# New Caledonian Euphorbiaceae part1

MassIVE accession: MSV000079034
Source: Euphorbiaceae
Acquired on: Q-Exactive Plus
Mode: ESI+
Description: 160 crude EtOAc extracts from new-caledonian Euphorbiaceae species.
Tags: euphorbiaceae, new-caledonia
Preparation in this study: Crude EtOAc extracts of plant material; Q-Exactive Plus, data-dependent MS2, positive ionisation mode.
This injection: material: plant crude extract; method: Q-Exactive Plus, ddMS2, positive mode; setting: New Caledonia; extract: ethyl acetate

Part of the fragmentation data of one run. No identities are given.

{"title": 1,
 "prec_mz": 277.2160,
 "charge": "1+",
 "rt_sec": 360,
 "mz": [55.0549, 57.0706, 63.9232, 67.0549, 69.0705, 71.0861, 79.0548, 81.0340, 81.0704, 83.0497, 83.0861, 91.0547, 93.0703, 95.0494, 95.0859, 97.1016, 105.0702, 107.0859, 109.0650, 109.1015, 119.0859, 121.1013, 123.1170, 131.0858, 133.1013, 135.1169, 145.1012, 147.1168, 149.1325, 151.1118, 161.1323, 165.1273, 171.1168, 175.1484, 231.2106, 277.2165],
 "I": [32, 18, 29, 70, 53, 15, 61, 45, 86, 16, 21, 28, 100, 41, 52, 12, 37, 63, 13, 35, 30, 38, 11, 9, 36, 34, 10, 29, 20, 26, 19, 20, 11, 10, 10, 42]}

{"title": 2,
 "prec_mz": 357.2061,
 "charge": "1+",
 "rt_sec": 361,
 "mz": [81.0704, 123.1170, 135.1169, 165.0182, 166.0214, 167.0338, 181.0132, 183.0288, 199.0237, 233.0807, 357.2059],
 "I": [3, 3, 4, 100, 3, 13, 5, 36, 5, 4, 7]}

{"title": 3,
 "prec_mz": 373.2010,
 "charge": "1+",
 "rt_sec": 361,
 "mz": [69.0704, 73.0655, 74.0606, 81.0704, 85.0651, 95.0859, 107.0857, 109.1014, 123.1170, 135.0804, 135.1165, 165.0181, 177.0179, 183.0289, 189.0182, 191.0340, 195.0287, 207.0285, 231.0650, 232.0684, 233.0807, 243.0650, 249.0756, 250.0792, 251.0910, 267.0852, 299.1276, 317.1383, 373.2009],
 "I": [6, 3, 4, 7, 3, 4, 4, 10, 25, 5, 7, 16, 22, 7, 7, 3, 56, 4, 47, 3, 34, 5, 100, 8, 5, 4, 12, 5, 8]}

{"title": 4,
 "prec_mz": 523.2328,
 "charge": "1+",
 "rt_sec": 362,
 "mz": [69.0704, 121.0284, 231.0658, 299.0546, 300.0580, 311.0545, 312.0593, 313.0696, 315.0489, 327.0496],
 "I": [4, 4, 6, 100, 12, 22, 3, 4, 5, 16]}

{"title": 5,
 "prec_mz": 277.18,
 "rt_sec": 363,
 "mz": [55.0549, 57.0706, 67.0549, 69.0705, 71.0862, 79.0547, 81.0339, 81.0703, 83.0496, 83.0860, 91.0546, 93.0703, 95.0495, 95.0859, 105.0701, 107.0858, 109.0651, 109.1014, 111.0443, 119.0857, 121.1013, 123.1168, 131.0853, 133.1012, 135.1169, 137.0597, 147.1167, 149.0959, 149.1324, 151.0755, 151.1117, 161.0962, 161.1323, 163.1479, 171.1166, 175.1122],
 "I": [10, 3, 16, 17, 3, 22, 7, 30, 5, 9, 8, 44, 10, 17, 12, 28, 9, 10, 12, 10, 16, 4, 3, 12, 14, 100, 12, 3, 8, 3, 8, 6, 8, 5, 4, 4]}

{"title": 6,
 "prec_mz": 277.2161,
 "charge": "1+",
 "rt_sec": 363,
 "mz": [55.0549, 57.0706, 67.0548, 69.0704, 79.0546, 81.0338, 81.0703, 83.0496, 83.0859, 91.0544, 93.0702, 95.0494, 95.0858, 105.0701, 107.0857, 109.0650, 109.1013, 111.0442, 119.0855, 121.1012, 131.0856, 133.1012, 135.1167, 137.0595, 138.0629, 147.1166, 149.1323, 151.1112, 161.0958, 161.1322, 163.1482, 165.1272, 171.1166, 175.1115, 277.2157],
 "I": [8, 3, 15, 13, 18, 6, 25, 5, 6, 6, 31, 7, 13, 8, 20, 7, 7, 11, 8, 12, 3, 9, 11, 100, 4, 8, 7, 5, 6, 9, 4, 3, 3, 4, 16]}

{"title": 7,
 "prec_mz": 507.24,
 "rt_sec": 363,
 "mz": [121.0284, 231.0651, 299.0546, 300.0581, 311.0546, 312.0577, 367.1177],
 "I": [13, 6, 41, 4, 100, 11, 7]}

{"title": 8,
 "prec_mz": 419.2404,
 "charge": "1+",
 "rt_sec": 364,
 "mz": [137.0596, 317.1720, 318.1755, 319.1758, 335.1816, 336.1852],
 "I": [22, 100, 37, 5, 9, 4]}

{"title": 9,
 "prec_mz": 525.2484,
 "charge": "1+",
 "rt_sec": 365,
 "mz": [189.0183, 195.0288, 207.0292, 231.0651, 299.0547, 300.0576, 311.0548, 312.0583, 313.0702, 327.0495, 328.0532, 329.0558, 340.0899, 400.1103],
 "I": [5, 3, 4, 3, 3, 3, 100, 11, 9, 10, 14, 4, 4, 9]}

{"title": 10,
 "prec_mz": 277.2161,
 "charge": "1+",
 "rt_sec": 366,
 "mz": [55.0549, 57.0705, 67.0548, 69.0705, 79.0547, 81.0338, 81.0704, 83.0861, 91.0543, 93.0702, 95.0492, 95.0859, 97.1011, 105.0699, 107.0857, 109.0650, 109.1014, 111.0440, 119.0858, 121.1012, 123.0806, 123.1168, 133.1011, 135.1168, 137.0596, 145.1010, 147.1169, 149.1324, 151.1115, 159.1168, 161.0961, 161.1324, 163.1479, 171.1167, 235.1690, 277.2161],
 "I": [19, 7, 35, 32, 53, 7, 57, 15, 15, 100, 7, 44, 7, 15, 65, 9, 22, 9, 15, 75, 6, 8, 20, 55, 86, 9, 17, 23, 7, 7, 7, 13, 11, 7, 7, 28]}

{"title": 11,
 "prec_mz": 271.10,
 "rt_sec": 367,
 "mz": [55.0185, 83.0132, 123.0441, 131.0492, 135.0440, 147.0439, 161.0595, 165.0697, 167.0853, 173.0595, 177.0694, 183.0804, 195.0803, 196.0837, 197.0960, 198.0674, 205.0642, 210.0674, 211.0751, 213.0909, 223.0751, 224.0812, 225.0906, 226.0622, 240.0769, 241.0860, 243.1011, 253.0859, 256.0724, 271.0961],
 "I": [4, 3, 10, 3, 3, 6, 6, 4, 32, 3, 4, 4, 81, 7, 5, 6, 3, 4, 7, 9, 21, 3, 8, 12, 2, 5, 4, 4, 4, 100]}

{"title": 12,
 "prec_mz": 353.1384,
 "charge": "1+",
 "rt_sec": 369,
 "mz": [107.0493, 121.0648, 123.1168, 177.0180, 195.0286, 196.0320, 233.0807, 251.0911, 297.0754],
 "I": [6, 19, 4, 34, 100, 4, 35, 9, 16]}

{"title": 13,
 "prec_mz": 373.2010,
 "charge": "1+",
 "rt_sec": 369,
 "mz": [69.0704, 95.0857, 109.1013, 123.1169, 135.0801, 165.0180, 177.0180, 183.0282, 189.0178, 189.0546, 195.0288, 219.0649, 231.0650, 233.0808, 245.0800, 249.0755, 250.0786, 267.0859, 283.1327, 283.2625, 284.2668, 291.1225, 301.1431, 355.1900, 373.1994],
 "I": [5, 3, 6, 5, 4, 12, 9, 6, 4, 3, 22, 4, 59, 4, 4, 100, 5, 8, 4, 22, 6, 4, 17, 7, 11]}

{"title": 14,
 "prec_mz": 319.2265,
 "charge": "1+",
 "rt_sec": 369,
 "mz": [55.0548, 67.0547, 69.0704, 71.0497, 79.0546, 81.0702, 83.0858, 93.0704, 95.0494, 95.0857, 97.0285, 105.0700, 107.0492, 107.0856, 109.0649, 117.0697, 119.0856, 121.0648, 121.1009, 123.0809, 123.1171, 125.0597, 125.0961, 131.0855, 135.0801, 139.1115, 147.0803, 149.0960, 153.0544, 153.0909, 159.0805, 161.0962, 163.1113, 167.1063, 177.0908, 195.1015],
 "I": [10, 8, 34, 16, 10, 31, 6, 27, 13, 26, 10, 14, 14, 19, 9, 12, 14, 10, 10, 8, 11, 45, 18, 19, 35, 16, 11, 66, 32, 20, 22, 13, 13, 46, 100, 43]}

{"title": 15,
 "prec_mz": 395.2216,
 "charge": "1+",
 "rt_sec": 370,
 "mz": [81.0703, 95.0856, 98.0967, 123.0440, 182.1538, 195.0806, 223.0760, 271.0963, 272.0998, 311.1169, 312.1187],
 "I": [4, 3, 75, 3, 13, 6, 3, 100, 9, 40, 3]}

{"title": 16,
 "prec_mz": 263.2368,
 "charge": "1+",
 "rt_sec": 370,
 "mz": [55.0549, 57.0705, 64.0197, 64.0236, 67.0548, 69.0705, 71.0863, 79.0548, 81.0703, 83.0860, 91.0546, 93.0702, 95.0859, 97.0651, 97.1016, 99.0806, 105.0700, 107.0857, 109.1013, 111.0807, 113.0961, 119.0856, 121.1012, 123.1169, 133.1014, 135.1168, 137.1325, 147.1168, 149.1326, 151.1482, 161.1317, 163.1480, 165.1637, 175.1472, 245.2260, 263.2369],
 "I": [9, 18, 10, 9, 61, 19, 10, 11, 100, 21, 11, 22, 100, 8, 10, 8, 10, 18, 64, 9, 5, 16, 28, 25, 15, 15, 11, 15, 11, 11, 12, 9, 7, 10, 24, 21]}

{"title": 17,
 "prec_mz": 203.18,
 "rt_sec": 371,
 "mz": [55.0548, 64.0623, 67.0547, 69.0704, 79.0545, 81.0703, 84.9602, 91.0546, 93.0702, 95.0858, 96.0891, 105.0701, 107.0857, 109.1013, 110.1045, 119.0856, 121.1012, 123.1168, 133.1012, 135.1167, 147.1167, 148.1199, 161.1324, 162.1360, 175.1480, 203.1793],
 "I": [2, 5, 6, 6, 2, 22, 3, 4, 16, 57, 3, 21, 33, 42, 2, 20, 17, 7, 26, 3, 47, 3, 20, 2, 10, 100]}

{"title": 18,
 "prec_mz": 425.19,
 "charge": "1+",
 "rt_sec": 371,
 "mz": [299.0547, 300.0580, 301.0602],
 "I": [50, 100, 33]}

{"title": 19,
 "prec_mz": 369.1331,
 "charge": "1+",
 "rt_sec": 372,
 "mz": [107.0494, 108.0526, 123.0443, 151.0388, 177.0181, 191.0340, 195.0288, 207.0294, 207.1014, 233.0807, 251.0912, 267.0649, 313.0705],
 "I": [100, 3, 15, 18, 26, 13, 72, 4, 10, 31, 9, 10, 8]}

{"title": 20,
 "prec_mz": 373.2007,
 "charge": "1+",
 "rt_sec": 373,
 "mz": [69.0703, 123.1168, 135.0805, 135.1167, 177.0181, 189.0181, 189.0545, 195.0287, 231.0649, 232.0682, 233.0810, 249.0754, 283.2628, 299.1276, 317.1384, 355.1904],
 "I": [4, 18, 5, 3, 8, 6, 5, 17, 100, 7, 7, 36, 8, 5, 5, 4]}

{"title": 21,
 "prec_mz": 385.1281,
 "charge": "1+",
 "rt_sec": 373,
 "mz": [73.0653, 85.0651, 107.0493, 108.0528, 123.0441, 135.0440, 135.0805, 139.0388, 151.0389, 163.0385, 163.0753, 165.0180, 177.0180, 183.0288, 189.0181, 189.0545, 191.0336, 195.0287, 196.0322, 205.0857, 207.0287, 207.0639, 223.0963, 231.0649, 232.0679, 249.0755, 250.0789, 267.0641, 267.0867, 313.0701],
 "I": [6, 6, 100, 3, 19, 4, 15, 4, 38, 3, 6, 14, 25, 6, 13, 8, 19, 88, 4, 23, 13, 4, 26, 70, 5, 71, 6, 12, 13, 4]}

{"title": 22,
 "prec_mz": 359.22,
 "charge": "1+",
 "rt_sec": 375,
 "mz": [69.0704, 81.0704, 93.0702, 95.0857, 125.1328, 177.0179, 178.0213, 195.0287, 196.0320, 197.0342, 233.0807, 234.0840, 235.0862, 246.0834, 251.0909, 252.0946, 253.0966, 301.1434, 302.1466, 303.1487, 320.1570],
 "I": [10, 4, 3, 4, 4, 16, 13, 30, 26, 4, 59, 100, 21, 3, 7, 10, 3, 7, 31, 7, 4]}

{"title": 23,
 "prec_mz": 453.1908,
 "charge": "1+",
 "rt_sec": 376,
 "mz": [69.0704, 81.0704, 109.1012, 123.0441, 139.0388, 151.0387, 153.0546, 165.0180, 177.0182, 179.0337, 191.0336, 195.0287, 197.0443, 203.0335, 207.0285, 209.0429, 219.0653, 233.0808, 245.0808, 275.1644, 283.0598, 284.0633, 301.0698, 301.1432, 311.0548, 312.0586, 313.0703, 328.0541, 329.0651, 330.0685, 331.0804],
 "I": [7, 3, 4, 100, 12, 10, 16, 4, 11, 12, 11, 36, 6, 4, 24, 4, 4, 4, 4, 5, 37, 3, 3, 15, 35, 5, 4, 4, 32, 6, 11]}

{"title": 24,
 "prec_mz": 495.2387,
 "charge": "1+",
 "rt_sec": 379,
 "mz": [69.0706, 109.1014, 121.0285, 122.0320, 123.1168, 125.1325, 177.0181, 177.0907, 195.0287, 196.0323, 219.0652, 233.0805, 234.0843, 245.0813, 251.0919, 298.0786, 301.1432, 302.1457, 319.1546, 325.0603, 353.1017],
 "I": [6, 3, 100, 4, 4, 4, 9, 9, 23, 3, 3, 29, 4, 5, 5, 4, 45, 4, 4, 4, 4]}

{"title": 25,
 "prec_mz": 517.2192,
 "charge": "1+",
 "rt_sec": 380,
 "mz": [95.0859, 121.0286, 143.0104, 217.0106, 255.0626, 257.0808, 258.0851, 273.0725, 307.0212, 323.1251, 379.1882, 380.1920, 499.2093],
 "I": [4, 71, 100, 23, 41, 21, 3, 21, 12, 10, 24, 7, 8]}

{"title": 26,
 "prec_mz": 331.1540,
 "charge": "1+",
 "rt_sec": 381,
 "mz": [69.0705, 81.0703, 93.0703, 109.1017, 139.0389, 165.0183, 177.0181, 179.0343, 183.0289, 189.0179, 195.0288, 207.0289, 208.0327, 225.0395, 233.0808, 234.0843, 235.0966, 249.0758, 251.0914, 257.0804, 275.0913, 313.1436, 331.1545],
 "I": [3, 18, 3, 5, 3, 8, 23, 4, 3, 11, 44, 72, 3, 26, 100, 6, 5, 3, 11, 13, 17, 4, 13]}

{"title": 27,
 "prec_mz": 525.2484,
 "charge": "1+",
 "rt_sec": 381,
 "mz": [311.0547, 312.0582, 365.1023, 383.1123, 384.1145],
 "I": [100, 10, 4, 30, 3]}

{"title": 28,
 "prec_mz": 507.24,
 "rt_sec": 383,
 "mz": [69.0704, 81.0705, 109.1014, 165.0178, 167.0335, 183.0287, 231.0650, 232.0690, 247.0596, 249.0753, 257.0806, 299.0544, 311.0546, 327.0501, 328.0540, 329.0647, 351.1224, 365.1016, 366.1064, 380.1213, 383.1113, 451.1731],
 "I": [4, 5, 6, 7, 6, 4, 100, 6, 4, 27, 7, 13, 18, 17, 7, 8, 31, 4, 6, 3, 7, 5]}

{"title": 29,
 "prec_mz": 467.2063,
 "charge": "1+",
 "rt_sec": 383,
 "mz": [69.0705, 81.0701, 85.0652, 97.0651, 109.0649, 109.1015, 121.0646, 123.1171, 139.0391, 147.0439, 165.0178, 177.0184, 189.0174, 191.0334, 195.0285, 207.0286, 208.0319, 219.0286, 225.0392, 231.0650, 245.0437, 255.0650, 261.0753, 273.0757, 291.0861, 297.0757, 309.0977, 327.0863, 329.1380, 330.1415, 411.1424],
 "I": [16, 3, 100, 10, 11, 6, 12, 7, 6, 10, 8, 9, 3, 7, 33, 72, 6, 5, 36, 3, 6, 22, 29, 45, 32, 27, 3, 6, 41, 3, 7]}

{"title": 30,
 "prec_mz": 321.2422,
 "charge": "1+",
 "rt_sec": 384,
 "mz": [55.0548, 64.9931, 67.0548, 69.0704, 79.0546, 81.0704, 83.0860, 91.0547, 93.0703, 95.0859, 97.1014, 105.0701, 107.0858, 109.0649, 109.1013, 119.0856, 121.1012, 123.1163, 131.0852, 133.1012, 135.0804, 135.1167, 145.1013, 147.1171, 149.0961, 149.1323, 159.1166, 161.1319, 163.1112, 163.1479, 173.1322, 175.1480, 187.1477, 243.2106, 261.2205, 279.2313],
 "I": [19, 18, 80, 32, 43, 100, 24, 27, 69, 80, 14, 22, 58, 7, 40, 30, 72, 10, 15, 24, 7, 50, 21, 23, 7, 31, 24, 23, 11, 7, 17, 7, 6, 7, 28, 16]}

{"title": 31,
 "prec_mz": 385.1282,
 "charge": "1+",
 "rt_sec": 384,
 "mz": [73.0653, 85.0653, 95.0859, 107.0494, 123.0441, 135.0805, 137.0596, 151.0390, 163.0392, 163.0748, 165.0181, 177.0180, 183.0286, 189.0179, 189.0542, 191.0339, 195.0287, 196.0323, 203.0338, 205.0860, 207.0289, 207.0649, 223.0964, 231.0649, 232.0680, 249.0755, 250.0790, 267.0637, 267.0873, 295.0605, 313.0710],
 "I": [5, 5, 3, 71, 15, 15, 10, 8, 4, 3, 11, 29, 4, 19, 6, 14, 94, 4, 7, 12, 11, 4, 8, 90, 4, 100, 7, 4, 19, 3, 16]}

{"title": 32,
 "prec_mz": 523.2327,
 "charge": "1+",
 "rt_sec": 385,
 "mz": [121.0283, 299.0538, 311.0547, 312.0602, 313.0700, 323.0547, 327.0497, 339.0861, 341.0645, 353.1011, 365.1010, 367.1195, 381.0969, 399.1072, 449.1594],
 "I": [5, 4, 100, 19, 4, 11, 22, 22, 5, 8, 11, 4, 5, 9, 3]}

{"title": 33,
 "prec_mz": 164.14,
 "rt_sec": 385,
 "mz": [72.9376, 90.9479, 113.9638, 131.9741, 140.9844, 164.1432],
 "I": [15, 6, 56, 14, 3, 100]}

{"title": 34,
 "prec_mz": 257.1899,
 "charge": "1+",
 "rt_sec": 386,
 "mz": [69.0703, 81.0703, 93.0701, 95.0494, 95.0862, 105.0700, 107.0857, 109.1014, 115.9639, 119.0856, 121.1012, 122.1046, 131.0851, 133.1016, 135.0805, 143.0854, 145.1008, 149.0959, 157.1012, 159.1165, 169.1004, 171.1171, 173.1325, 183.1166, 187.1116, 187.1483, 197.1325, 199.1480, 201.1273, 211.0753, 213.1635, 214.1701, 215.1791, 233.8999, 239.1796, 257.1901],
 "I": [7, 11, 10, 4, 15, 11, 19, 14, 7, 17, 100, 7, 6, 9, 22, 16, 19, 7, 19, 14, 8, 8, 21, 12, 7, 4, 7, 48, 8, 7, 15, 4, 14, 11, 16, 61]}

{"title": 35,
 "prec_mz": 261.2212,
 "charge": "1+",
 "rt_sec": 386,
 "mz": [55.0549, 67.0548, 69.0704, 79.0547, 81.0703, 83.0861, 91.0546, 93.0702, 95.0859, 99.0807, 105.0699, 107.0493, 107.0858, 109.1013, 117.0698, 119.0856, 121.1012, 123.1168, 131.0853, 133.1011, 135.1167, 145.1011, 147.1166, 149.1323, 159.1167, 161.0959, 161.1322, 163.1479, 173.1322, 175.1481, 176.1555, 177.1638, 187.1479, 215.1789, 243.2107, 261.2209],
 "I": [14, 42, 27, 55, 68, 10, 23, 100, 64, 9, 21, 9, 84, 32, 9, 31, 88, 12, 21, 29, 80, 31, 26, 56, 25, 8, 38, 43, 22, 30, 14, 12, 14, 9, 53, 60]}

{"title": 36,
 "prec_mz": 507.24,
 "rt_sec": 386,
 "mz": [69.0704, 299.0546, 311.0547, 312.0579, 315.0496, 325.0700, 365.1015, 367.1178, 377.1013, 507.2366],
 "I": [4, 4, 100, 9, 32, 3, 5, 10, 4, 7]}

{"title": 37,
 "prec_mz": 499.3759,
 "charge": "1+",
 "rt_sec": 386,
 "mz": [69.0705, 109.1014, 194.1276, 204.1757, 347.2559, 348.2578, 379.2437, 380.2512, 481.3651, 482.3647, 499.3759],
 "I": [2, 1, 12, 1, 15, 2, 14, 1, 32, 7, 100]}

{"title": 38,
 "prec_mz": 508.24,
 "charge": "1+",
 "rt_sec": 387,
 "mz": [69.0704, 107.0493, 109.1012, 189.0181, 195.0286, 207.0287, 231.0649, 233.0805, 249.0753, 297.0755, 299.0555, 311.0546, 312.0579, 313.0685, 315.0493, 316.0529, 325.0701, 365.1013, 367.1172, 368.1203, 377.1011, 508.2398],
 "I": [5, 5, 4, 6, 8, 6, 8, 5, 8, 8, 4, 100, 33, 8, 20, 7, 3, 5, 12, 4, 3, 4]}

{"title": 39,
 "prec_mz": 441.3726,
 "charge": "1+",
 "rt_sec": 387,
 "mz": [67.0548, 69.0704, 71.0496, 79.0545, 81.0703, 83.0859, 93.0702, 95.0859, 97.1013, 105.0701, 107.0857, 109.1014, 119.0855, 121.1012, 123.1169, 125.0960, 133.1010, 135.1167, 137.1323, 145.1013, 147.1166, 149.1322, 159.1166, 161.1323, 163.1477, 165.0186, 173.1321, 175.1478, 177.1640, 183.0286, 187.1479, 189.1639, 191.1794, 201.1631, 203.1790, 317.0543],
 "I": [15, 39, 11, 11, 65, 12, 34, 75, 12, 21, 64, 100, 35, 50, 59, 31, 30, 49, 14, 18, 29, 25, 22, 36, 17, 22, 21, 15, 16, 11, 13, 20, 10, 16, 22, 12]}

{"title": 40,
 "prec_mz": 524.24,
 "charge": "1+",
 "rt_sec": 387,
 "mz": [64.0243, 121.0281, 137.0231, 145.0283, 177.0544, 213.0542, 311.0546, 312.0591, 313.0664, 323.0550, 327.0495, 328.0530, 339.0857, 340.0888, 341.0643, 353.1021, 363.0881, 365.1008, 381.0965, 382.1001, 399.1071, 400.1105],
 "I": [7, 5, 4, 4, 9, 9, 56, 18, 4, 8, 100, 26, 13, 4, 7, 6, 6, 8, 60, 23, 44, 18]}
